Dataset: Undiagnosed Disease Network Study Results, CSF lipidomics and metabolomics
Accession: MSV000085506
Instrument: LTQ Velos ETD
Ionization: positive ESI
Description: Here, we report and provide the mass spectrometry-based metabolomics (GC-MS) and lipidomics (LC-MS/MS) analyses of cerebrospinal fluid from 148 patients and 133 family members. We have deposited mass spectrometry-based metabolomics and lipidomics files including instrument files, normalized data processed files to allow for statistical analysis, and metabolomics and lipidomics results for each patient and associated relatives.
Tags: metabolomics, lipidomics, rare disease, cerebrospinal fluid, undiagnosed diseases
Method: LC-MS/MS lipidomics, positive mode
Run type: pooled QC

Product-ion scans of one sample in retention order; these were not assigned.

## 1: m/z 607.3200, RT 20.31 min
<pre>
223.0685[25]
224.0729[15]
241.0838[34]
242.1086[21]
279.1370[100]
280.1248[94]
281.1276[23]
297.1034[30]
298.1115[27]
335.2031[24]
336.1749[36]
343.0841[16]
354.2339[20]
493.2341[17]
494.2174[65]
495.2129[32]
550.3008[72]
551.2618[44]
</pre>

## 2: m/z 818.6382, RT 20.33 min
<pre>
478.3619[10]
504.3333[17]
759.5757[6]
760.6301[100]
782.6145[9]
783.6413[5]
</pre>

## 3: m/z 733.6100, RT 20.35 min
<pre>
184.0734[100]
185.0770[25]
186.0777[10]
</pre>

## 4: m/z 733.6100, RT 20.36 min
<pre>
184.0898[100]
185.0310[26]
186.0475[6]
714.6782[4]
715.6354[12]
</pre>

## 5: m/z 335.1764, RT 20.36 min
<pre>
205.0713[6]
213.1314[12]
215.1003[9]
223.0151[22]
243.1548[44]
271.1662[41]
277.0906[8]
279.0628[100]
281.1459[6]
305.1801[5]
</pre>

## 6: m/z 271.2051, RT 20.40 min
<pre>
121.1438[7]
159.0891[38]
215.1222[100]
</pre>

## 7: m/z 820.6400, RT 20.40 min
<pre>
146.9818[13]
184.0735[100]
478.3296[9]
504.3451[16]
577.5214[11]
599.5031[11]
798.5319[8]
</pre>

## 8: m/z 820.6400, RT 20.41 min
<pre>
184.0344[19]
504.3972[9]
761.5361[15]
762.6113[19]
782.5654[100]
783.5620[28]
</pre>

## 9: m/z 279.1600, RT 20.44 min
<pre>
148.9830[21]
205.0498[100]
223.0146[13]
</pre>

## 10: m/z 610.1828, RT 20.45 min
<pre>
147.0659[6]
149.0451[13]
221.0847[33]
239.0952[7]
266.9995[15]
281.0515[23]
285.0100[18]
299.0622[11]
355.0705[100]
400.9853[16]
415.0373[11]
</pre>

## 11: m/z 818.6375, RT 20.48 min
<pre>
184.1975[5]
478.3412[26]
504.3467[93]
562.2615[5]
758.6412[6]
759.6913[8]
760.6161[100]
761.6238[7]
782.6893[27]
783.6111[11]
800.7424[6]
801.6821[11]
815.3436[4]
</pre>

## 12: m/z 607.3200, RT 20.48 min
<pre>
223.0521[2]
224.0567[1]
241.0622[2]
242.0654[2]
279.1148[13]
280.1181[16]
281.1207[7]
297.1251[2]
298.1279[3]
299.1303[1]
335.1779[2]
336.1807[3]
337.1832[2]
344.0887[1]
494.1960[3]
495.1954[3]
551.2597[3]
607.3224[100]
</pre>

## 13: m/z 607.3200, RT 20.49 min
<pre>
241.0664[18]
242.1157[16]
271.2338[21]
272.2129[30]
273.2088[22]
279.1243[52]
280.1252[59]
281.1015[18]
297.0771[20]
298.0973[23]
335.1461[45]
336.1739[73]
337.1570[58]
494.1800[43]
495.2220[29]
550.2565[47]
551.2487[100]
607.3207[30]
</pre>

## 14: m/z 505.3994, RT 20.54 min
<pre>
213.8565[8]
231.2132[8]
320.3587[8]
341.1960[10]
420.9329[7]
445.2401[26]
446.3318[43]
447.3344[24]
448.0418[8]
449.4155[10]
463.2962[9]
470.0705[8]
474.5539[8]
478.4486[9]
487.3291[59]
488.2820[100]
489.0714[7]
497.0028[53]
</pre>

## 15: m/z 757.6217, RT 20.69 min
<pre>
183.9933[100]
633.5665[4]
697.4218[4]
739.5607[18]
</pre>

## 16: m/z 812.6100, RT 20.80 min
<pre>
184.0152[100]
185.0316[14]
186.0052[5]
753.5002[12]
</pre>

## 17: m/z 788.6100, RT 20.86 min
<pre>
184.0501[100]
185.0093[25]
186.0154[9]
</pre>

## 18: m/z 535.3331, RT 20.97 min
<pre>
235.1197[8]
273.0508[15]
291.0248[20]
329.1208[94]
385.2059[22]
423.2440[5]
441.2502[100]
479.2280[69]
</pre>

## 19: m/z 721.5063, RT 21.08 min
<pre>
184.0845[87]
255.1097[34]
355.0753[21]
389.2576[32]
403.4913[20]
464.4520[29]
521.5287[31]
549.5845[18]
574.6984[42]
637.4761[37]
661.5360[26]
663.5120[93]
664.7382[66]
665.3811[26]
677.8122[76]
678.6966[18]
702.4313[32]
703.6426[100]
</pre>

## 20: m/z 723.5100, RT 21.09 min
<pre>
599.5759[16]
607.5395[5]
663.5141[39]
664.4985[100]
665.3513[10]
704.8705[4]
705.5814[34]
706.5426[28]
</pre>

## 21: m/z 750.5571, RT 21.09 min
<pre>
184.0736[100]
185.0771[26]
186.0778[10]
</pre>

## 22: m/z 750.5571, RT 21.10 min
<pre>
184.0551[100]
185.0558[20]
625.6429[7]
626.6107[7]
663.4243[38]
664.4584[11]
691.2404[5]
732.2086[8]
733.2428[6]
750.5540[91]
</pre>

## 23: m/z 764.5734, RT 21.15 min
<pre>
102.1276[100]
</pre>

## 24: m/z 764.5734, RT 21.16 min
<pre>
183.9974[53]
378.2270[19]
497.2228[17]
500.5764[27]
583.7158[18]
663.5945[97]
673.4468[15]
679.1965[33]
680.0219[14]
704.7336[39]
705.8768[21]
707.3218[21]
721.6349[17]
728.7565[13]
729.7789[15]
746.7003[100]
747.6238[45]
748.6633[33]
</pre>

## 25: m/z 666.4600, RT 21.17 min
<pre>
440.2060[7]
441.2107[13]
442.2144[10]
496.2701[34]
497.2726[95]
498.2753[100]
552.3304[10]
553.3356[60]
554.3389[95]
609.3957[9]
610.4016[34]
</pre>

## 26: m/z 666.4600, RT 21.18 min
<pre>
553.3181[8]
554.3026[12]
608.5840[5]
609.5961[42]
610.3839[100]
</pre>

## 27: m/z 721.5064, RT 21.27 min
<pre>
184.0430[100]
185.0843[10]
721.5115[18]
</pre>

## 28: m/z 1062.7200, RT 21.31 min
<pre>
683.5343[49]
742.6179[100]
804.6638[34]
835.7515[42]
842.5947[51]
859.2296[42]
910.4540[51]
919.2541[40]
920.6098[29]
944.2991[37]
946.7029[88]
958.3909[29]
977.4747[73]
1002.9087[72]
1004.5245[41]
1006.5353[52]
1012.6341[33]
1045.5095[55]
</pre>

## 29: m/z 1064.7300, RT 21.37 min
<pre>
540.1954[15]
766.6339[48]
846.6215[17]
888.5906[15]
919.7148[14]
934.7588[17]
944.4337[14]
946.8226[31]
950.8568[15]
961.6019[17]
979.6586[100]
1001.3902[37]
1002.6566[17]
1005.9534[18]
1006.7795[26]
1028.7975[18]
1046.7312[55]
1047.7101[20]
</pre>

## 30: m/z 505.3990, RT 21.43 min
<pre>
253.1257[5]
277.1276[7]
330.8057[5]
357.3944[4]
375.2211[5]
418.9194[6]
444.9954[18]
445.9954[12]
447.1877[23]
449.4906[5]
469.3082[9]
470.2381[6]
474.9107[7]
487.3808[37]
488.2919[31]
496.9020[41]
497.5395[23]
505.3999[100]
</pre>

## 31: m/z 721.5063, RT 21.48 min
<pre>
183.9676[100]
184.8988[12]
636.4005[8]
661.5182[5]
663.4502[5]
685.2769[5]
703.6900[9]
</pre>

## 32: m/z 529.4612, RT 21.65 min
<pre>
149.0223[9]
167.0191[7]
219.1588[18]
259.1448[7]
399.3232[29]
417.2944[100]
473.4838[6]
487.4499[30]
</pre>

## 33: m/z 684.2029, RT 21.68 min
<pre>
147.0660[11]
149.0452[22]
207.0329[11]
221.0849[44]
223.0641[6]
225.0435[20]
239.0954[9]
266.9996[11]
281.0517[18]
285.0103[13]
299.0625[9]
341.0186[100]
355.0709[59]
359.0292[51]
400.9857[15]
429.0895[36]
475.0039[6]
</pre>

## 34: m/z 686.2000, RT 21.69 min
<pre>
147.0658[21]
149.0451[41]
221.0846[63]
223.0800[17]
225.0436[31]
281.0513[23]
341.0180[92]
342.0184[53]
343.0161[100]
355.0705[51]
356.0710[32]
357.0681[61]
359.0290[48]
360.0294[27]
361.0267[50]
402.9835[18]
429.0889[22]
431.0878[45]
</pre>

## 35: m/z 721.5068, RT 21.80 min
<pre>
139.9023[18]
149.9952[17]
162.9808[17]
184.0726[100]
186.8219[18]
238.7924[18]
309.0465[18]
</pre>

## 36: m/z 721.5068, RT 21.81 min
<pre>
184.0408[32]
283.3386[14]
595.3778[14]
603.8757[17]
605.1124[23]
636.2876[90]
652.2816[14]
661.2793[68]
662.5770[27]
663.3610[86]
665.5374[25]
677.2404[18]
679.1528[30]
685.2916[86]
694.8077[15]
702.4276[25]
703.5643[100]
704.5062[47]
</pre>

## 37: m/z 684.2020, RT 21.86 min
<pre>
147.0657[10]
149.0451[22]
207.0327[12]
221.0846[43]
223.0637[5]
225.0434[20]
239.0952[8]
266.9996[12]
281.0514[20]
285.0096[12]
299.0619[10]
341.0181[100]
355.0704[60]
359.0287[47]
400.9859[15]
429.0889[34]
475.0033[7]
</pre>

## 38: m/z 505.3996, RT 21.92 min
<pre>
163.0153[44]
172.0602[36]
198.7753[48]
205.0709[49]
226.0455[45]
286.1112[38]
447.2908[100]
468.0191[44]
480.1035[45]
</pre>

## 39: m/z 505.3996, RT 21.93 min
<pre>
221.0821[19]
253.0491[9]
295.2070[9]
363.2545[8]
405.2318[8]
414.4952[8]
445.3189[29]
446.4428[18]
447.3429[100]
470.2957[9]
471.3294[7]
475.7881[14]
477.4041[20]
486.3159[7]
487.3801[70]
488.1842[65]
496.8931[61]
497.5179[26]
</pre>

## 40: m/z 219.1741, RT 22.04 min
<pre>
59.0542[5]
149.0895[5]
159.0566[40]
160.1349[8]
161.0442[18]
162.0634[10]
163.1310[23]
173.1273[16]
177.1960[5]
178.1479[15]
201.2177[39]
203.1756[100]
</pre>

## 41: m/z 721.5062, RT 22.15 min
<pre>
425.7627[12]
463.3354[12]
465.3250[36]
575.5629[12]
580.5750[18]
636.2593[42]
636.9670[12]
644.7437[13]
661.2696[72]
663.2250[24]
663.8744[15]
674.8466[100]
675.9008[23]
685.4126[23]
686.4054[20]
702.7007[14]
703.6194[82]
704.5333[43]
</pre>

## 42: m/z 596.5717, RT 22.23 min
<pre>
109.9085[86]
115.0309[100]
188.1722[83]
222.1785[73]
234.7353[73]
329.6668[71]
502.3694[69]
527.1010[74]
549.1489[68]
</pre>

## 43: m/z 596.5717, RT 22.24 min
<pre>
283.2043[16]
384.2949[19]
467.2363[33]
510.8160[18]
511.4230[19]
523.3784[39]
535.4308[12]
536.2675[40]
537.5110[19]
538.5192[93]
539.2946[23]
560.4556[12]
563.4041[11]
566.9091[11]
577.4988[51]
578.5123[55]
579.5737[100]
587.6264[44]
</pre>

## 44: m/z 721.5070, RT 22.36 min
<pre>
465.3519[34]
551.5831[36]
575.6404[28]
601.1557[28]
606.3719[20]
635.7581[32]
636.4623[100]
637.3691[19]
661.4895[79]
662.1363[22]
663.2800[80]
665.5569[19]
678.2882[32]
683.3597[19]
685.4258[58]
702.7657[43]
703.6696[100]
704.4542[61]
</pre>

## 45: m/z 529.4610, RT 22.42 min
<pre>
149.0125[9]
167.0492[8]
219.1607[18]
259.1674[6]
399.2954[30]
417.2886[100]
473.4470[5]
487.4570[32]
</pre>

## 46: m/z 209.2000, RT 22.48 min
<pre>
139.1290[25]
148.9980[100]
153.1667[5]
167.0629[55]
191.0330[85]
</pre>

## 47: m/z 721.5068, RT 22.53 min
<pre>
184.0738[100]
195.9059[64]
201.0621[62]
265.2253[48]
293.2415[61]
366.1350[59]
426.9019[51]
497.7442[58]
515.0590[55]
519.7879[69]
609.3552[63]
669.2753[84]
</pre>

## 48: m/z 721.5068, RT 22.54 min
<pre>
465.4208[26]
469.3320[12]
595.5538[15]
605.6669[15]
636.4069[79]
658.5557[16]
661.3323[87]
662.6051[14]
663.5346[49]
665.5219[34]
676.5427[12]
678.5477[11]
685.3980[57]
686.4923[22]
692.9255[25]
702.9335[33]
703.5750[100]
704.5163[62]
</pre>

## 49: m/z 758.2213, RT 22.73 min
<pre>
147.0659[21]
149.0451[46]
207.0327[12]
221.0847[44]
225.0433[20]
239.0953[10]
266.9995[8]
281.0515[100]
285.0100[8]
299.0621[47]
326.9664[12]
341.0182[70]
344.9771[12]
355.0706[43]
359.0289[36]
415.0373[49]
429.0890[14]
475.0041[6]
</pre>

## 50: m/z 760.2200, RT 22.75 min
<pre>
147.0658[30]
149.0450[70]
221.0845[55]
225.0434[24]
281.0513[100]
282.0516[36]
283.0484[45]
299.0620[46]
341.0181[60]
342.0184[30]
343.0159[38]
355.0703[30]
357.0682[24]
359.0286[27]
361.0261[23]
415.0371[30]
416.0377[26]
417.0355[37]
</pre>

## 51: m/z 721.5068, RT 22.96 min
<pre>
93.9599[38]
107.9665[51]
133.8401[36]
293.7289[36]
414.1053[37]
448.4720[41]
473.0617[49]
491.6655[38]
542.0629[45]
654.4003[38]
667.4769[100]
687.9484[61]
</pre>

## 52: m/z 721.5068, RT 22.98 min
<pre>
465.2338[18]
469.3571[16]
577.1858[14]
605.4899[18]
632.2554[15]
636.2047[78]
637.0435[17]
661.3765[81]
663.2684[89]
665.3885[26]
675.5138[24]
677.2807[14]
679.3949[14]
685.4180[69]
689.6023[19]
702.7285[40]
703.4869[100]
704.3820[47]
</pre>

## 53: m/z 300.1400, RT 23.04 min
<pre>
72.0809[4]
123.8854[13]
170.1753[8]
184.1357[7]
204.2440[16]
215.2225[7]
216.8705[6]
223.0255[8]
239.9804[33]
245.0557[21]
254.2047[6]
256.9443[5]
257.9411[9]
265.2307[15]
266.0981[8]
282.3009[71]
283.2306[100]
</pre>

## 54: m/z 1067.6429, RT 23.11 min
<pre>
328.8829[4]
396.1286[4]
540.4989[4]
570.1489[4]
623.0161[4]
787.3247[16]
843.3953[84]
899.4586[94]
918.5143[5]
955.5204[100]
1011.5802[24]
</pre>

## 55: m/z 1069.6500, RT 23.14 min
<pre>
788.3369[9]
789.3398[12]
843.3986[5]
844.3975[38]
845.4009[63]
900.4617[36]
901.4637[85]
956.5246[25]
957.5269[100]
1013.5878[20]
</pre>

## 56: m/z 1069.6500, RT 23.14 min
<pre>
956.5648[5]
957.5200[16]
1012.8737[28]
1013.5496[100]
</pre>

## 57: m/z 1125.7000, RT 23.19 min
<pre>
835.8589[5]
837.5997[5]
942.6021[6]
955.4392[5]
1009.4531[5]
1011.4978[10]
1040.6829[11]
1062.8263[7]
1065.2916[10]
1066.8981[7]
1067.6930[100]
1075.9658[5]
1092.6642[4]
1105.3433[5]
1106.6616[6]
1107.7509[18]
1108.6010[5]
1116.6652[6]
</pre>

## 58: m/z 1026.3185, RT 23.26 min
<pre>
236.9966[12]
756.1740[4]
976.4472[6]
977.4367[53]
978.2000[100]
</pre>

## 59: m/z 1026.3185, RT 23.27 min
<pre>
237.0311[10]
755.0703[6]
976.3160[14]
977.2098[100]
</pre>

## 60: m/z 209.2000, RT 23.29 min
<pre>
139.1373[24]
149.0423[96]
166.1933[6]
167.0386[46]
182.1870[46]
191.0173[100]
</pre>
